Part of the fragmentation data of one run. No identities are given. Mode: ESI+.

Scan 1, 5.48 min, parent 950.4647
152.0689/8, 339.2866/56, 340.2898/14, 558.3150/64, 559.3151/25, 588.3234/13, 786.4039/8, 804.4154/9, 932.4528/12, 950.4616/100

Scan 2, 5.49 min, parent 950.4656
140.0661/9, 188.0871/8, 220.0332/15, 334.1443/7, 339.2854/64, 340.2875/10, 540.3016/11, 558.3160/64, 559.3167/23, 950.4614/100

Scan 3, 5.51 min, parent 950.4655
140.0692/26, 188.0881/21, 220.0310/14, 294.0681/19, 339.2844/100, 558.3151/96, 559.3210/29, 588.3311/17, 886.9357/14, 950.4717/89

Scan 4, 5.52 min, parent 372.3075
85.0301/21, 86.0319/3, 95.0864/3, 201.0012/3, 313.2305/9, 348.9826/3, 359.9970/3, 370.2007/3, 370.2942/14, 372.3071/100

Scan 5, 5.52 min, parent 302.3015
86.0620/4, 95.0874/5, 252.2663/20, 254.2767/5, 264.2620/4, 282.2746/100, 283.2784/38, 284.2911/18, 300.2842/5, 302.3045/8

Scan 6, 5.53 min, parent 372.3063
85.0307/20, 162.0980/2, 313.2378/8, 314.2299/2, 334.9199/2, 338.1014/2, 348.9900/3, 355.2564/3, 370.2939/8, 372.3069/100

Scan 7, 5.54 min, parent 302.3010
252.2647/12, 253.2683/5, 254.2808/4, 264.2679/6, 282.2281/5, 282.2745/100, 283.2783/36, 284.2889/24, 285.2905/5, 302.3007/23

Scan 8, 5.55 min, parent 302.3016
252.2646/9, 254.2785/5, 264.2574/3, 265.2674/4, 282.2740/100, 283.2777/43, 284.2904/42, 285.2886/14, 300.2859/5, 302.3015/42

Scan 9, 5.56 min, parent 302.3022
83.0859/4, 95.0860/5, 252.2640/7, 254.2794/7, 264.2648/7, 282.2749/100, 283.2775/27, 284.2877/38, 285.2929/8, 302.3024/54

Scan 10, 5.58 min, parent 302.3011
85.1010/4, 252.2654/11, 254.2774/9, 264.2646/5, 282.2364/5, 282.2751/100, 283.2799/28, 284.2925/33, 285.2921/7, 302.3002/38

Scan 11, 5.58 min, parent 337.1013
158.9268/5, 181.0290/15, 197.0025/9, 268.1052/7, 285.7584/6, 292.9027/6, 294.0086/6, 295.1411/6, 331.2032/7, 337.1027/100

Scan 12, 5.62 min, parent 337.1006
133.0894/6, 174.0890/6, 178.9985/7, 237.9370/8, 251.9616/7, 252.1343/11, 254.8375/7, 292.1318/9, 317.0925/6, 337.0978/100

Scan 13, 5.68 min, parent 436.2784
97.1034/11, 145.9925/11, 169.1215/11, 173.0144/14, 205.1913/9, 264.2646/16, 273.9952/9, 333.9422/11, 392.0432/17, 436.2750/100

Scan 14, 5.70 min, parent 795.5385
184.0721/5, 194.1194/4, 201.1697/4, 341.2027/3, 522.1486/4, 538.5130/10, 539.5246/4, 608.3853/6, 631.0052/4, 795.5414/100

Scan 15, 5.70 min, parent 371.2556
85.0299/100, 125.0446/12, 147.1155/19, 170.1837/16, 175.1159/14, 247.0402/13, 296.6959/18, 313.2368/29, 319.6904/13, 371.2527/51

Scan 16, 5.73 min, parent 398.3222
85.0297/42, 123.1118/11, 173.0714/9, 241.0826/8, 249.9599/8, 339.2534/8, 341.9933/8, 385.7270/8, 396.3074/25, 398.3224/100

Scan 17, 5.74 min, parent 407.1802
127.0406/9, 217.1263/7, 229.0874/7, 251.0281/7, 339.2181/16, 350.1270/9, 374.0392/7, 392.1304/7, 402.9113/7, 407.1761/100

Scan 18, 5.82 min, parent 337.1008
83.0845/9, 110.0704/9, 135.0103/10, 278.2771/9, 293.1634/9, 297.1321/10, 316.1799/9, 329.1808/9, 335.2168/13, 337.0976/100

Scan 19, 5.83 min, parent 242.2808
88.0393/6, 149.0959/4, 183.1040/12, 190.0078/6, 195.0018/6, 202.0117/4, 242.2815/100

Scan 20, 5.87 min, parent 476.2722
313.2342/5, 313.2684/17, 314.2787/4, 339.2863/44, 415.2215/8, 433.2251/49, 434.2353/10, 451.7426/4, 473.2570/4, 476.2706/100

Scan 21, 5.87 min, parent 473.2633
117.0714/13, 195.0013/15, 313.2698/32, 411.1790/12, 433.2289/100, 434.2357/14, 442.7212/15, 449.1940/29, 470.3215/27, 473.2639/27

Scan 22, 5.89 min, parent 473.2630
136.9305/11, 144.1003/9, 313.2707/21, 314.2692/10, 415.2189/9, 433.2304/100, 434.2374/12, 449.1876/15, 470.3275/26, 471.3283/14

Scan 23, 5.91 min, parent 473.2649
85.0278/14, 172.9489/10, 313.2699/24, 415.2261/11, 433.2269/100, 434.2351/12, 449.1965/11, 470.3239/17, 471.3327/21, 473.2594/20

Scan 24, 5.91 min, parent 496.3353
88.0407/3, 104.1078/8, 124.9993/11, 184.0708/100, 185.0726/6, 313.2690/5, 437.2024/6, 456.2270/3, 472.7597/4, 496.3355/36

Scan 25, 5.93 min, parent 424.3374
81.0322/2, 85.0302/16, 146.1031/3, 152.9110/3, 164.0616/3, 272.2834/2, 362.0148/3, 368.2169/3, 422.2297/5, 424.3388/100

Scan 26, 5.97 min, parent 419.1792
110.0695/7, 147.0518/9, 149.0170/8, 179.9717/9, 196.8801/8, 210.9677/7, 289.3336/8, 321.1418/18, 409.2179/8, 419.1773/100

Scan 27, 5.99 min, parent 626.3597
245.9321/7, 339.2849/13, 339.9392/7, 413.9710/7, 478.9925/7, 572.3394/7, 622.0309/7, 623.0286/100, 623.3113/6, 624.0293/34

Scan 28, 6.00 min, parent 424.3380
85.0300/34, 86.0336/4, 95.0856/7, 144.0979/10, 149.1255/3, 169.1152/2, 362.7731/3, 391.1378/2, 422.3247/6, 424.3373/100

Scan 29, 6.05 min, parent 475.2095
122.0250/30, 194.9991/28, 313.2713/27, 339.2872/62, 415.2166/27, 416.2178/39, 433.2347/100, 434.2270/50, 441.0657/35, 472.3178/33

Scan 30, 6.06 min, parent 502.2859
120.9654/14, 195.0063/17, 339.2173/9, 339.2881/27, 441.2344/12, 459.2456/68, 460.1738/8, 460.2575/19, 493.2243/10, 502.2885/100

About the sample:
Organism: Homo sapiens
Instrument: impact
Method: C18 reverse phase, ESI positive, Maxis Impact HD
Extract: ethanol-water (9:1)
Material: feces
Clinical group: healthy
Time: day 2
Study: Malawi Legume Study
